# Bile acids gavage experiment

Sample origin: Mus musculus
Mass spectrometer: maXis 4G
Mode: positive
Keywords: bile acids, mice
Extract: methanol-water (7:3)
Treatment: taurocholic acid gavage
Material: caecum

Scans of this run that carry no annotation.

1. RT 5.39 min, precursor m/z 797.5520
213.1595(33)
245.1514(49)
335.2361(42)
337.2529(73)
353.2464(134)
355.2619(1000)
356.2649(371)
357.2614(41)
367.3311(55)
371.2552(97)
372.2570(64)
373.2721(845)
374.2763(139)
385.3396(58)
386.3412(32)
389.2658(336)
390.2688(91)
391.2834(33)

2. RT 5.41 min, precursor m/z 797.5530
171.1109(32)
177.1287(31)
199.1467(34)
229.1508(30)
337.2525(66)
353.2473(80)
355.2614(1000)
356.2676(280)
357.2798(35)
367.3267(71)
368.3336(41)
371.2537(78)
372.2603(55)
373.2717(570)
374.2751(144)
381.3008(31)
385.3381(63)
389.1954(38)
389.2697(217)
390.2624(83)
391.2059(40)
391.2866(37)

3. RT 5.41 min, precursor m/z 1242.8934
279.2399(62)
355.2634(216)
373.2716(312)
374.2699(106)
385.3527(75)
389.2529(79)
425.3145(69)
426.3198(843)
427.3278(298)
429.2661(263)
430.2638(238)
431.2741(1000)
432.2792(234)
449.2810(94)
450.2886(74)
470.2237(84)
636.3163(62)
817.5816(755)
818.5812(226)
819.5821(172)
832.4786(61)
834.6023(403)
835.6011(168)
837.5443(127)
838.5497(72)
839.5717(199)
840.5886(102)
1035.9906(75)

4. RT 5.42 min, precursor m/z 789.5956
87.1020(43)
120.0809(47)
136.0786(57)
159.0919(54)
180.1054(45)
184.1051(58)
215.1372(60)
293.2066(47)
301.2144(55)
319.2189(40)
339.2027(40)
355.2689(55)
356.2639(48)
363.2949(354)
364.3035(81)
367.3281(59)
373.2759(93)
374.2749(55)
380.2231(40)
380.2535(44)
381.2503(78)
381.3073(1000)
382.3184(147)
383.2635(40)
385.3405(46)
423.2798(40)
453.2563(43)
503.2802(48)

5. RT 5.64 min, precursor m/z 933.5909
303.1683(40)
313.1498(220)
315.1653(127)
325.1537(179)
327.1707(62)
411.1922(35)
615.3118(495)
616.3156(186)
617.2599(47)
617.3295(1000)
618.3356(403)
619.3436(202)
620.3422(105)

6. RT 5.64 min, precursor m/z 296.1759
85.0328(53)
91.0565(51)
106.0688(83)
108.0855(101)
110.0633(134)
111.0650(44)
121.1040(103)
123.0486(84)
124.0797(195)
125.0946(87)
126.0961(161)
131.0772(181)
135.0845(50)
138.0924(113)
146.0624(45)
150.0938(65)
154.0795(139)
155.0180(61)
161.1352(99)
166.0880(1000)
168.1075(71)
172.0918(82)
179.0968(77)
180.1020(739)
181.1053(53)
211.1261(69)
271.1449(54)
285.1662(132)

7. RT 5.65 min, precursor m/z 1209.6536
313.1514(40)
595.3467(34)
615.3137(1000)
616.3160(351)
617.3288(772)
618.3347(223)
619.3445(121)

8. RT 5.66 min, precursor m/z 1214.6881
313.1535(38)
315.1676(30)
325.1497(42)
615.3134(455)
616.3171(292)
617.3291(1000)
618.3324(463)
619.3427(341)
620.3501(111)

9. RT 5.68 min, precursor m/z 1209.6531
357.2783(49)
375.2850(54)
388.2883(30)
593.3234(33)
595.3484(30)
615.3143(1000)
616.3157(319)
617.3260(636)
618.3338(245)
619.3428(100)
620.3400(36)

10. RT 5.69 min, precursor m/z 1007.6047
208.0629(79)
303.1652(40)
305.1847(31)
313.1504(174)
315.1690(86)
325.1544(100)
327.1664(31)
462.2643(32)
498.2906(58)
520.2682(62)
598.3335(43)
614.2862(30)
615.3132(825)
616.3188(322)
617.3286(1000)
618.3322(415)
619.3434(192)
620.3407(62)

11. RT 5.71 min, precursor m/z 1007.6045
208.0659(32)
209.0601(30)
313.1501(99)
325.1505(87)
327.1582(43)
498.2857(38)
520.2660(55)
593.3450(31)
613.2823(44)
615.3120(651)
616.3200(208)
617.3286(1000)
618.2437(30)
618.3340(521)
619.3444(233)

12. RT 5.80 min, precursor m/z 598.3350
162.0564(846)
163.0569(98)
180.1031(1000)
181.1072(169)
182.1087(36)
190.0509(396)
191.0548(49)
208.0606(434)
209.0662(53)
209.1320(39)
227.1441(73)
303.1674(161)
304.1675(62)
305.1759(44)
319.2382(64)
337.2489(154)
338.2560(79)
345.1854(30)
355.2596(81)
462.2694(205)
463.2633(80)
470.2621(31)
